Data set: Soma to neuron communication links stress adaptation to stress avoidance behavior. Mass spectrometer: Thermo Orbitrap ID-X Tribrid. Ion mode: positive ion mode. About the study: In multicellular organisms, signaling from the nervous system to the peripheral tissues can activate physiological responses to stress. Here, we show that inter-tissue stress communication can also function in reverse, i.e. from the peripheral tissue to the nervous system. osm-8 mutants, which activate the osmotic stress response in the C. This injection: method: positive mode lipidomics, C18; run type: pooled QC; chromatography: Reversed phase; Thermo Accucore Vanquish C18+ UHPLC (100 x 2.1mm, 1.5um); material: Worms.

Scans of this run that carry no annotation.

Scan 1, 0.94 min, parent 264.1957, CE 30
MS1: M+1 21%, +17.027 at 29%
{"mz": [58.0650,61.8973,96.9707,140.9409,149.0238,190.0868,230.0609,230.0915,239.7509,264.1977],
 "i": [0.182,0.140,0.145,0.147,0.499,0.258,0.176,0.195,0.165,1.000]}

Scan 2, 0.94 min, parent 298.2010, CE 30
{"mz": [104.1289,123.1171,167.1440,298.2041],
 "i": [0.406,0.576,0.420,1.000]}

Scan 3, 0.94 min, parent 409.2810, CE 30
{"mz": [103.9898,146.8642,196.0723,252.1334,309.1897,362.7880,409.2827],
 "i": [0.122,0.112,0.323,0.158,0.612,0.136,1.000]}

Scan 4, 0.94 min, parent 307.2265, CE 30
{"mz": [109.1015,266.9995,289.2155,307.2303],
 "i": [0.525,0.569,0.733,1.000]}

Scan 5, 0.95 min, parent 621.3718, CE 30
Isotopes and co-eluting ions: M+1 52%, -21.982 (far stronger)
{"mz": [84.0808,164.0401,166.1592,184.1693,205.0793,206.0826,207.0742,298.2012,467.3475,480.1710,621.3717],
 "i": [0.146,0.074,0.284,1.000,0.371,0.227,0.358,0.789,0.686,0.050,0.799]}

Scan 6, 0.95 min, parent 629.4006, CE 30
{"mz": [75.9503,184.0741,214.1802,260.8267,397.6620,487.8396,629.4034],
 "i": [0.383,0.507,0.462,0.449,0.447,0.456,1.000]}

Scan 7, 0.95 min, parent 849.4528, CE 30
{"mz": [90.0873,113.9027,119.0856,120.0891,184.0736,369.2740,414.6894],
 "i": [0.218,0.233,0.855,0.466,1.000,0.230,0.254]}

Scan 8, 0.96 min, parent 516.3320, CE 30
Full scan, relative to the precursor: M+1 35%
{"mz": [60.0808,100.1120,102.1275,103.1310,119.0854,235.1545,416.3103],
 "i": [0.024,0.024,1.000,0.029,0.033,0.021,0.037]}

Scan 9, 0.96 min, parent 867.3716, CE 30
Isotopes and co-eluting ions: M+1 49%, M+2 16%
{"mz": [184.0736,437.1982,453.1676,454.1707],
 "i": [0.165,0.052,1.000,0.066]}

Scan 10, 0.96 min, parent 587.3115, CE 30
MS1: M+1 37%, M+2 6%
{"mz": [173.1070,174.1105,175.1136,266.7477,379.6531,467.8898],
 "i": [1.000,0.654,0.133,0.044,0.041,0.045]}

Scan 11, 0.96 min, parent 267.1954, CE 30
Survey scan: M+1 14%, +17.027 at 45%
{"mz": [83.0852,95.9655,109.1010,123.0806,135.1166,142.1311,217.1336,231.1727,249.1845],
 "i": [0.502,0.492,0.853,0.755,0.772,0.519,0.546,0.588,1.000]}

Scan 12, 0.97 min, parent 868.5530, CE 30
{"mz": [102.0910,123.1171,166.1593,184.0730,184.1695,202.1081,222.9254,249.1904,284.1849,385.2717,453.1691,454.1704,467.3502,485.2879,567.3629,668.4488,685.3919,750.5289,810.1523,868.5505],
 "i": [0.277,0.075,0.072,0.240,0.085,0.195,0.037,0.035,0.188,0.174,0.229,0.271,0.082,0.093,0.089,0.071,0.037,0.042,0.039,1.000]}

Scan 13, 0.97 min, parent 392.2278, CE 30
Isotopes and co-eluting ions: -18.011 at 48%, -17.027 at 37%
{"mz": [88.1126,99.0429,113.0596,149.0233,168.1896,376.2585],
 "i": [0.088,0.103,0.201,0.159,0.093,1.000]}

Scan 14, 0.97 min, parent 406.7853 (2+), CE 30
{"mz": [92.2845,94.0691,102.0913,123.1169,146.1180,184.1695,338.7072,406.7844,629.4047],
 "i": [0.135,0.168,0.293,0.268,0.197,0.138,0.120,1.000,0.174]}

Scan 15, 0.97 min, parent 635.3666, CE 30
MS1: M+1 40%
{"mz": [184.0734,220.0907,221.0941,599.3885],
 "i": [0.539,1.000,0.584,0.754]}

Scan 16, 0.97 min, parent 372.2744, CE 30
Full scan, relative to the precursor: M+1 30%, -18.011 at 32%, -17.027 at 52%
{"mz": [85.0283,88.1122,123.1166,234.2961,372.2706],
 "i": [0.417,0.896,0.323,0.321,1.000]}

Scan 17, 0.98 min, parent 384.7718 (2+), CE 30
{"mz": [81.0700,84.0808,85.0646,88.1119,102.0911,123.1166,128.1066,184.1335,184.1688,193.1379,202.1069,234.1774,234.6791,245.1498,264.6672,284.1844,284.6830,285.1845,302.1958,314.7119,315.2139,327.2296,334.6751,334.7274,335.1818,335.2292,356.7368,384.7718,467.3458,485.2847,528.3262,585.3749,586.3777,628.4155,629.4144,707.4869],
 "i": [0.017,0.016,0.029,0.022,0.419,0.130,0.023,0.041,0.057,0.077,0.086,0.162,0.061,0.016,0.032,0.042,0.111,0.052,0.036,0.060,0.021,0.017,0.017,0.506,0.014,0.179,0.015,1.000,0.020,0.051,0.014,0.225,0.060,0.042,0.016,0.017]}

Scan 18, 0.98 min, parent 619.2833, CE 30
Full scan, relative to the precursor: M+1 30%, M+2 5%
{"mz": [164.0401,205.0792],
 "i": [0.099,1.000]}

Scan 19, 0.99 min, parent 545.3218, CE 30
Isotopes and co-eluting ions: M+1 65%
{"mz": [131.1176,204.0086,274.3298,526.7283],
 "i": [1.000,0.035,0.030,0.030]}

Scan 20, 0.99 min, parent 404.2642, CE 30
{"mz": [76.8931,88.1120,91.9030,94.0150,105.0697,113.0597,123.1165,185.0961],
 "i": [0.353,0.765,0.361,0.313,1.000,0.938,0.391,0.503]}

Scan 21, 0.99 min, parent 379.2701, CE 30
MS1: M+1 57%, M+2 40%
{"mz": [65.2206,78.1826,109.1017,145.7482,207.7076,356.9782,379.2721],
 "i": [0.151,0.156,0.200,0.168,0.160,0.171,1.000]}

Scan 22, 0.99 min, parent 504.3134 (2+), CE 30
{"mz": [113.0600,119.0854,123.1164,124.0857,140.1428,141.1479,202.1083,284.1842,334.7273,335.2307,341.1993,341.2414,342.2534,353.7551,375.7642,485.2861,585.3729,628.4291,665.7692,676.3651,824.5204,825.5367,868.5640],
 "i": [0.159,0.177,0.496,0.097,0.465,0.096,0.330,0.218,1.000,0.187,0.103,0.554,0.090,0.122,0.167,0.239,0.376,0.104,0.093,0.100,0.578,0.248,0.139]}

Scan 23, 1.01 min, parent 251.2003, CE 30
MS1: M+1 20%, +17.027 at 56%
{"mz": [95.0856,109.1008,113.0960,123.0806,147.1167,149.1330,151.1120,251.2022],
 "i": [0.693,0.580,0.592,0.660,0.446,0.570,0.771,1.000]}

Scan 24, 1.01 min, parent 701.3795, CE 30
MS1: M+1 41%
{"mz": [99.1052,133.0766,184.0731,287.1754,288.1783],
 "i": [0.023,0.067,0.135,1.000,0.073]}

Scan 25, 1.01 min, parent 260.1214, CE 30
{"mz": [171.9476,203.0634,204.0708,260.1225],
 "i": [0.044,1.000,0.072,0.199]}

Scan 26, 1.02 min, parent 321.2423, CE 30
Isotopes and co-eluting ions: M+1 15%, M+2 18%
{"mz": [97.0650,135.1161,161.1321,214.1412],
 "i": [0.794,0.913,0.904,1.000]}

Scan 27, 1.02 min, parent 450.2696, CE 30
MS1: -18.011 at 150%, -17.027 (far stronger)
{"mz": [74.0963,88.1121,97.0644,113.0595],
 "i": [0.731,0.229,0.218,1.000]}

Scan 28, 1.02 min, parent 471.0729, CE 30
{"mz": [114.9444,131.8500,154.1322,179.0632,267.0001,291.2214,339.4177],
 "i": [0.189,0.236,0.227,0.202,1.000,0.190,0.185]}

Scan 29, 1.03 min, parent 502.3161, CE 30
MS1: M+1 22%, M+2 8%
{"mz": [72.0806,88.1120,89.1071],
 "i": [0.021,1.000,0.034]}

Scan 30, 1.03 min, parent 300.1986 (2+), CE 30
{"mz": [64.4884,85.0646,102.0915,111.0801,113.0961,123.1167,143.0941,143.5963,159.0654,171.2919,176.0919,183.1371,184.1336,193.1380,193.6408,202.1080,216.1221,220.8606,230.0122,230.1395,234.1774,245.1498,250.1546,250.6561,265.2151,272.1677,282.1136,300.1999,302.1959,324.2183,459.2711],
 "i": [0.065,0.107,0.108,0.077,0.083,0.543,0.758,0.102,0.162,0.077,0.086,0.125,0.173,0.904,0.102,0.292,0.572,0.077,0.084,0.204,0.156,0.184,1.000,0.229,0.089,0.101,0.149,0.500,0.255,0.083,0.325]}
